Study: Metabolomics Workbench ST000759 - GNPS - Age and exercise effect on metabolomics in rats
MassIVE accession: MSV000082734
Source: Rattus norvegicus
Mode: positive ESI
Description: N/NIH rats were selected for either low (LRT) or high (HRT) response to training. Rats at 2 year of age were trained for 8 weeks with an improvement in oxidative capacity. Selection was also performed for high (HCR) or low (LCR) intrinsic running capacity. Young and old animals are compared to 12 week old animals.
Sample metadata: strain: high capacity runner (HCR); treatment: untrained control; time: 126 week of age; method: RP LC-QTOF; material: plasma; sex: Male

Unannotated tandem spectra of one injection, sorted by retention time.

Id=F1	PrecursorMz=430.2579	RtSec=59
88.114(33);102.130(5);119.087(5);133.065(36);251.127(40);263.122(5);279.120(6);395.178(5);413.191(15);430.254(100)

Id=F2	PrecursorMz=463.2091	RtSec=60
59.064(12);257.031(3);298.956(5);380.228(3);403.239(10);418.214(4);428.208(4);433.182(14);446.227(4);463.206(100)

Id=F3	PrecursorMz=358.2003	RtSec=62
91.056(7);149.023(8);185.104(4);205.087(4);229.039(5);313.143(14);341.093(100);358.203(59)

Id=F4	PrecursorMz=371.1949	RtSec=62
59.063(64);157.099(12);175.015(12);185.135(12);221.153(7);268.265(35);289.143(9);315.127(10);315.141(30);371.197(100)

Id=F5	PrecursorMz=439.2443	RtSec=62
88.114(53);119.086(98);133.064(35);133.073(15);214.954(19);245.120(16);256.972(32);261.109(100);319.008(34);378.962(35)

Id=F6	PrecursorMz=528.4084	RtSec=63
88.114(3);89.062(4);133.086(6);177.110(6);221.137(1);283.183(2);327.201(2);371.226(17);511.379(21);528.408(100)

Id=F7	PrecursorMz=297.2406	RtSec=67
57.072(7);149.023(72);150.026(100);205.084(6);206.087(19);279.156(4);279.232(10);280.161(52);297.241(22)

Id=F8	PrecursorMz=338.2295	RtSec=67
59.064(100);60.067(24);60.083(70);88.115(29);171.135(22);239.137(20);255.137(17);279.158(22);280.091(22);321.240(35)

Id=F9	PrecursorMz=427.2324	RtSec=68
59.063(25);88.115(9);101.121(3);119.089(6);133.069(3);176.134(3);218.974(4);262.991(6);367.206(5);427.231(100)

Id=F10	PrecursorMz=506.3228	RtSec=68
104.108(6);184.072(18);228.189(3);323.254(2);444.011(2);446.184(2);447.191(2);447.220(2);488.304(8);506.321(100)

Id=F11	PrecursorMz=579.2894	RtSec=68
184.073(10);301.141(100);521.342(36);579.294(34)

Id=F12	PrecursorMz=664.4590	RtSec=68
277.216(3);535.301(3);547.205(3);561.183(3);566.333(3);582.298(6);590.321(7);606.292(6);647.429(11);664.457(100)

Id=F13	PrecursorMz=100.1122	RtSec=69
53.043(4);55.058(100);58.068(4);83.087(86);100.114(98)

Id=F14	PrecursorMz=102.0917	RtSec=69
60.047(100);60.084(53);102.092(43)

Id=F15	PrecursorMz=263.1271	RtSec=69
83.000(37);101.009(51);104.995(17);129.053(7);133.065(10);143.019(20);143.055(100);203.077(21);203.112(80);263.127(49)

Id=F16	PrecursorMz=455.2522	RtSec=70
59.063(53);395.162(3);420.310(5);455.250(100)

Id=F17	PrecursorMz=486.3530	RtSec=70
88.113(43);100.114(2);299.164(2);399.250(8);469.184(2);469.249(3);469.373(2);484.805(2);486.350(100)

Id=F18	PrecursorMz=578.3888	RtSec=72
184.073(18);502.327(5);520.338(100);578.389(17)

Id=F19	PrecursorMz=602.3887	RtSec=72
184.073(14);526.323(6);544.338(100);602.392(13)

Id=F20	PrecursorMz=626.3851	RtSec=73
184.073(10);550.326(6);568.337(100);626.389(12)

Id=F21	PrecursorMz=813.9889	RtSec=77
483.246(25);507.244(15);542.319(100);544.336(5);566.318(53);813.979(49)

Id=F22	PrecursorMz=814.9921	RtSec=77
483.245(16);507.244(16);520.338(30);542.319(62);543.320(21);544.336(45);566.319(64);567.326(13);590.315(10);814.987(100)

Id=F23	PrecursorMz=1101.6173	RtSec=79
499.220(1);523.220(2);558.289(12);582.290(13);1101.619(100)

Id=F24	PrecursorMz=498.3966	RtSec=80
89.061(6);133.086(12);177.111(8);184.072(51);185.075(23);186.078(19);327.201(39);372.979(4);481.369(19);498.397(100)

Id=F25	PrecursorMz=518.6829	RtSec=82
146.982(25);313.274(37);459.246(100)

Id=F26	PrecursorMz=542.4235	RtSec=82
104.108(12);146.982(6);337.273(6);483.246(100)

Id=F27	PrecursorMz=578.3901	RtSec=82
184.073(11);502.328(7);520.338(100);578.390(14)

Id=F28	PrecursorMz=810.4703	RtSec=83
104.108(20);291.232(15);526.258(27);542.322(39);543.323(26);558.294(70);559.291(43);566.315(18);582.284(100);750.267(17)

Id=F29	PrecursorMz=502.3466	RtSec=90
104.108(2);291.231(2);313.274(3);319.280(1);359.206(5);399.248(3);443.271(24);485.286(1);485.345(15);502.348(100)

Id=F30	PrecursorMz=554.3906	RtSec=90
184.073(16);478.326(8);496.337(100);554.390(13)

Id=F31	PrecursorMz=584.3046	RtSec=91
184.073(12);421.227(7);479.330(6);496.336(26);497.340(100);525.236(10);584.308(59)

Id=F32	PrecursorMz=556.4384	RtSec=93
89.061(6);133.086(13);177.112(8);221.138(2);327.200(2);371.227(52);498.342(12);526.301(3);539.412(9);556.438(100)

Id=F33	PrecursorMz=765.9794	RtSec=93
459.246(24);518.319(100);765.984(28)

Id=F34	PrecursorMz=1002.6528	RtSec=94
104.108(1);459.253(1);478.324(1);496.339(5);510.355(1);518.315(3);754.987(1);991.665(14);999.435(1);1002.649(100)

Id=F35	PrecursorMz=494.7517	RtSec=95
88.115(64);104.107(60);184.073(88);228.996(61);431.191(42);435.166(77);464.261(60);473.273(55);477.210(100);478.321(69)

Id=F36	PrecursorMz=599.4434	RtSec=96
104.107(14);184.076(2);496.343(2);497.344(8);498.340(13);525.178(1);526.178(2);537.288(2);582.243(4);599.434(100)

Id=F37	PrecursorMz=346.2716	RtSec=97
98.985(21);174.993(13);176.990(6);214.053(8);250.998(8);252.999(16);284.018(9);302.028(10);329.006(56);346.273(100)

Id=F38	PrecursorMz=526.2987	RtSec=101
88.115(61);104.109(35);184.074(57);186.080(57);187.087(34);327.198(100);459.245(42);508.355(52);509.407(84);526.301(91)

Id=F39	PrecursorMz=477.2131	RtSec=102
117.010(5);147.021(4);165.031(12);183.041(20);229.001(56);379.104(14);417.156(4);435.166(100);477.210(76)

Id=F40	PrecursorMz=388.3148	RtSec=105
59.064(80);129.055(14);147.061(16);241.187(13);259.193(14);353.232(16);353.308(15);371.226(37);371.317(54);388.316(100)

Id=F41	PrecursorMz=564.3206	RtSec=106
88.113(14);100.114(6);229.006(3);235.148(15);331.142(11);413.198(6);435.169(3);465.214(8);547.260(10);564.312(100)

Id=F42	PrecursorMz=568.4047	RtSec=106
184.073(34);509.261(7);510.352(100);568.405(16)

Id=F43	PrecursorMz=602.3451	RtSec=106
184.071(4);339.287(5);485.263(27);542.319(7);544.333(100);557.289(4)

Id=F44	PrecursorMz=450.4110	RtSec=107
88.113(64);433.151(13);433.204(5);450.414(100)

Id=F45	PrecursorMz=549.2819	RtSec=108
59.063(11);184.074(5);185.078(1);229.004(1);435.168(2);437.192(1);489.230(1);490.239(6);493.215(1);549.287(100)

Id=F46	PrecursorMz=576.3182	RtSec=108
100.114(5);183.040(7);229.002(18);435.168(41);477.216(32);516.363(5);517.242(7);518.318(8);559.379(6);576.316(100)

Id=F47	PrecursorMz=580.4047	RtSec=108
184.073(10);504.341(8);522.352(100);580.402(19)

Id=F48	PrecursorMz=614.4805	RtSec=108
89.061(5);133.086(12);177.112(7);221.137(3);371.228(2);415.253(46);597.454(6);614.480(100)

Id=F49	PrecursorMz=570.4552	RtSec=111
89.061(7);133.087(16);177.113(11);221.138(3);327.201(4);371.228(63);511.277(4);512.360(3);553.430(11);570.455(100)

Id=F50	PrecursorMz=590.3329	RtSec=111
100.113(5);183.043(6);229.002(20);379.106(6);435.169(100);473.263(7);491.229(23);532.337(12);590.334(91)

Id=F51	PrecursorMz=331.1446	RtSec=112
98.983(4);149.021(5);205.100(11);220.124(81);223.150(5);235.148(100);281.106(5);313.135(11);314.151(4);331.145(20)

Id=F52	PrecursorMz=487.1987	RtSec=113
219.056(13);353.125(7);367.135(1);487.198(100)

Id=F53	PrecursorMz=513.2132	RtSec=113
457.150(100);513.210(43)

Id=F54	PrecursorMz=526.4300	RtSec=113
89.061(10);133.086(20);177.112(10);283.174(4);327.201(75);509.402(17);526.428(100)

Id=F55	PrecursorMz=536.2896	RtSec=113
183.042(8);229.000(26);379.108(5);435.167(100);491.225(21);519.264(5);536.288(25)

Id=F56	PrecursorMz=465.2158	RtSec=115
197.075(12);213.054(30);220.125(32);223.148(11);225.063(11);235.148(100);237.164(19);259.013(37);331.146(68);409.118(12)

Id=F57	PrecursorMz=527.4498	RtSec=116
89.061(18);133.086(38);134.089(10);177.111(15);178.115(6);221.138(5);284.179(4);327.201(96);328.205(100);510.406(39)

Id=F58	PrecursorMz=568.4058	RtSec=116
184.074(14);492.344(8);510.354(100);568.406(14)

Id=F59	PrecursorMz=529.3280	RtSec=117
104.108(7);327.286(4);329.206(7);330.209(4);445.200(4);473.129(7);492.272(3);492.343(12);499.791(4);529.326(100)

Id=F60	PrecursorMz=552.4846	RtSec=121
88.113(27);119.086(6);132.137(4);237.161(5);455.134(70);511.198(61);535.288(22);552.481(100)

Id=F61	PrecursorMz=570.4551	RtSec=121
89.061(4);133.086(8);177.112(5);327.201(2);371.227(35);511.276(2);512.360(4);553.428(9);570.455(100)

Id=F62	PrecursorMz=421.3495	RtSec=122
127.079(12);133.088(25);214.950(20);239.147(100);257.006(33);314.004(12);338.182(14);361.220(10);361.231(15);421.349(72)

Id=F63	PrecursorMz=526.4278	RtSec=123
89.061(7);133.086(15);177.112(7);184.073(4);223.051(3);327.201(54);453.120(7);509.183(22);509.402(16);526.428(100)

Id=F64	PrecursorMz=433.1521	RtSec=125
147.116(3);215.142(3);223.051(5);244.997(5);271.206(3);279.114(5);321.028(11);335.176(7);377.091(25);433.153(100)

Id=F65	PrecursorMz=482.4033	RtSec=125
89.061(14);133.086(24);177.111(13);283.174(95);465.377(39);482.402(100)

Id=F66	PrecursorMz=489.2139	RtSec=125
147.020(15);321.027(42);377.090(100);433.151(60);489.214(71)

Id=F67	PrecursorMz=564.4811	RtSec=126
100.112(12);119.085(26);133.064(20);164.955(11);413.193(29);504.256(13);505.255(82);529.252(12);547.268(100);564.478(98)

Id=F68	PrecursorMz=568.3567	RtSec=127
184.072(39);465.236(3);492.340(2);510.355(24);568.356(100)

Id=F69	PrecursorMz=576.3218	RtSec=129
88.114(24);119.086(22);133.065(5);263.127(10);307.116(3);397.201(9);411.179(5);531.273(52);576.323(100)

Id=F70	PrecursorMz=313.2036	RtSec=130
91.056(28);149.023(33);205.085(9);295.194(100);296.195(5)

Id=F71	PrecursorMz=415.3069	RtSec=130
295.194(100);355.215(18)

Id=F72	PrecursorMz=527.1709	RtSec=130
184.073(12);185.074(7);186.077(8);187.078(2);454.129(2);457.155(6);471.117(4);509.348(1);510.185(25);527.170(100)

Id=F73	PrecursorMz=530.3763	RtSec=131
341.302(16);347.312(4);471.301(31);530.377(100)

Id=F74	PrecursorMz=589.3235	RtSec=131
59.064(25);434.156(1);531.272(2);587.447(1);589.323(100)

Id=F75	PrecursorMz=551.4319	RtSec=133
119.086(10);120.089(8);184.073(4);295.193(100);534.286(56);551.434(74)

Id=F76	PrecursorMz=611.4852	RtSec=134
184.072(18);295.193(70);506.362(5);524.369(100);551.432(78)

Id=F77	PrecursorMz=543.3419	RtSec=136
104.108(6);162.948(1);240.098(1);341.305(4);459.216(3);503.243(2);506.285(3);506.357(10);513.806(5);543.342(100)

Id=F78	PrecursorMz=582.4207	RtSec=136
184.074(12);506.359(8);524.370(100);582.423(13)

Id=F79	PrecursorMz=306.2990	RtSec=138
88.114(8);89.062(36);107.072(100);219.174(5);289.274(73);306.301(32)

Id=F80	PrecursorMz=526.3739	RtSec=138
86.098(1);104.108(5);105.111(2);125.000(1);184.074(20);185.077(9);186.078(6);343.312(1);508.366(15);526.375(100)

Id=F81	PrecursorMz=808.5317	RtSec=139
487.276(26);488.282(8);546.352(100);547.354(47);808.533(45)

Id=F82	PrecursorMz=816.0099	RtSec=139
104.109(7);487.277(15);503.251(6);546.349(36);562.324(100);816.013(42)

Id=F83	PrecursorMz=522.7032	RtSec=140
88.110(13);184.071(100);459.200(11);459.221(11);504.369(12)

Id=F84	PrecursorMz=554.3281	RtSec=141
104.109(7);147.022(4);321.027(26);377.091(71);433.156(31);481.135(9);487.276(11);537.194(100);546.351(25);554.332(66)

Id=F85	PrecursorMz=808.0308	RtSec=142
487.277(22);546.350(100);808.028(30)

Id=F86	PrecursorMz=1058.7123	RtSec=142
524.368(8);546.351(4);1047.730(31);1058.713(100)

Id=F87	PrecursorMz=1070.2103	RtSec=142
487.278(21);546.351(82);547.354(19);1070.209(100)

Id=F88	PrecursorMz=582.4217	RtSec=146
184.074(11);506.359(7);524.369(100);582.422(13)

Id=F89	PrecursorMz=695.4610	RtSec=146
59.064(45);104.109(7);552.579(5);554.333(100);562.315(11);580.536(18);605.178(7);605.203(5);664.261(5);695.459(65)

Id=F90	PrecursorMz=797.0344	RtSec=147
104.108(4);184.074(6);487.278(15);506.354(5);524.368(74);546.350(100);797.032(69)

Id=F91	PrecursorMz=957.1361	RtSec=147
104.107(4);487.278(15);524.386(2);546.345(31);562.333(2);562.352(2);816.015(12);816.044(3);901.470(3);957.133(100)

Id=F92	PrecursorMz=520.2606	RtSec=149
147.020(7);184.073(5);321.027(33);377.092(100);433.153(37);447.169(5);459.217(6);503.230(93);520.265(47)

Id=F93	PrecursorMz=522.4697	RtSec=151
88.114(27);104.110(3);184.073(10);323.031(2);378.095(5);379.087(10);435.162(2);504.339(7);505.233(11);522.472(100)

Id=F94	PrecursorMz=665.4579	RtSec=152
100.114(16);184.071(5);447.158(7);469.110(4);525.178(9);532.274(4);581.244(19);637.305(21);638.293(5);665.452(100)

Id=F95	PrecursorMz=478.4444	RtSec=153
88.113(86);478.445(100)

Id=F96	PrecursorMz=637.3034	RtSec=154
337.023(8);393.085(8);469.115(6);525.177(25);581.239(75);637.301(100)

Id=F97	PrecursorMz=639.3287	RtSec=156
338.026(4);394.086(5);395.092(4);526.182(12);527.184(24);582.241(22);583.247(100);622.309(12)

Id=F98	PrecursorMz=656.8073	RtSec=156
525.180(9);527.185(8);581.242(35);582.244(10);583.247(41);637.304(84);639.309(100);640.309(5);654.329(12);656.804(28)

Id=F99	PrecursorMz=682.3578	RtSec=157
525.178(3);581.242(12);637.303(24);682.360(100)

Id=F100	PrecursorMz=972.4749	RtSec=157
581.240(16);637.303(100);654.330(31);972.477(26)

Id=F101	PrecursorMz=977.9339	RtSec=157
659.284(60);659.788(3);660.290(30);977.934(100)

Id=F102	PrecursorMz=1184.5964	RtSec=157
397.201(6);531.273(100);548.300(13);637.304(7);1184.593(46)

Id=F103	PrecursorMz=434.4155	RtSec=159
84.080(4);88.113(100);399.323(5);417.209(6);417.329(10);434.418(85)

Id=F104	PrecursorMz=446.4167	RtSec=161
83.084(2);88.115(2);100.113(38);386.207(6);411.331(3);411.371(3);446.419(100)

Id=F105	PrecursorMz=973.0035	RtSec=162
581.241(14);582.246(6);637.303(100);638.306(46);654.329(24);655.334(12)

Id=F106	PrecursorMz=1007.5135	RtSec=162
369.296(86);370.300(100);371.299(32);637.298(59);638.309(15);724.403(53);737.280(15);947.505(36);947.545(14);1007.507(22)

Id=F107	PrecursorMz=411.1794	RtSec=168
88.116(17);133.065(88);217.049(4);228.922(12);249.123(17);263.987(9);411.183(100)

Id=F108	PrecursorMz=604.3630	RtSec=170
74.099(19);88.114(2);119.087(6);487.279(5);503.320(2);531.264(14);542.235(3);544.261(3);546.345(12);604.363(100)

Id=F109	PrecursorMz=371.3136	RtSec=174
59.064(48);88.113(70);111.045(27);129.061(27);250.969(22);310.310(25);353.309(66);354.332(31);355.081(20);371.317(100)

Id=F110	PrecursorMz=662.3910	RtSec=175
88.114(10);115.085(1);132.112(2);132.138(4);184.072(4);542.284(3);602.165(1);602.292(4);603.329(1);662.391(100)

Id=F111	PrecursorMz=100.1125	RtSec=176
55.057(100);83.087(74);100.114(90)

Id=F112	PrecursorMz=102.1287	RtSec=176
60.047(56);60.083(28);102.128(100)

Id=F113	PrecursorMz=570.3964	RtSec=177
377.339(100);401.337(6);419.352(4);517.347(14);553.369(8);570.399(31)

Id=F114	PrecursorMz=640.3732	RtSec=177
102.129(28);397.304(1);516.232(1);536.182(1);544.168(2);580.208(2);623.279(2);638.318(1);640.366(100)

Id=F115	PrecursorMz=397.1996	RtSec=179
69.041(2);88.114(4);119.086(47);135.082(6);199.114(3);216.956(2);232.953(6);263.128(15);338.968(7);397.197(100)

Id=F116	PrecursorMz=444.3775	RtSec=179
59.063(34);310.214(13);311.291(14);315.175(8);323.229(18);324.230(64);381.371(10);384.245(6);427.301(13);444.378(100)

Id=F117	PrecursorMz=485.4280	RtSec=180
100.113(48);133.068(12);324.228(9);333.196(6);334.204(6);365.210(4);397.193(10);425.205(5);467.335(3);485.427(100)

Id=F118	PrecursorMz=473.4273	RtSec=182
59.063(26);88.114(69);219.133(4);413.263(86);415.276(8);473.432(100)
